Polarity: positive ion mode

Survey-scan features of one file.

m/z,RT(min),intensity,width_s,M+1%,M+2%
117.959,13.32,1.2e1,3,-,-
540.571,13.32,5.1e0,4,-,-
110.021,13.33,4.3e1,7,-,-
137.966,13.33,1.8e1,5,-,-
243.897,13.34,2.9e1,5,-,-
575.431,13.34,2.4e1,5,-,-
142.992,13.34,2.3e1,5,-,-
178.996,13.34,1.7e1,7,-,-
124.961,13.34,1.2e1,6,-,-
101.505,13.34,8.4e0,5,-,-
488.447,13.34,8.1e0,6,-,-
223.998,13.34,5.4e1,8,-,-
128.953,13.34,1.2e1,4,-,-
101.003,13.34,7.1e0,2,-,-
158.969,13.35,4.1e1,7,-,-
100.015,13.36,2.0e1,6,-,-
157.001,13.36,1.4e1,4,-,-
130.975,13.36,1.3e1,7,-,-
183.964,13.37,1.5e1,5,-,-
455.205,13.37,8.1e0,4,-,-
117.966,13.38,1.8e1,7,-,-
101.076,13.39,2.0e1,5,-,-
108.964,13.39,1.2e1,5,-,-
184.991,13.39,7.5e1,6,-,-
563.217,13.40,1.6e1,3,-,-
469.140,13.40,6.1e0,5,-,-
224.994,13.41,1.3e1,8,-,-
284.918,13.43,1.6e1,5,-,-
151.983,13.43,8.1e0,3,-,-
487.365,13.44,5.2e1,7,-,-
125.975,13.45,2.3e1,8,-,-
149.027,13.45,1.0e1,5,-,-
532.411,13.45,9.1e0,7,-,-
417.249,13.45,1.1e2,8,-,-
375.257,13.45,5.1e0,4,-,-
457.242,13.46,1.0e2,18,-,-
141.000,13.46,6.1e1,5,-,-
243.887,13.46,2.8e1,5,-,-
195.997,13.46,2.2e1,4,-,-
488.182,13.46,2.2e1,3,-,-
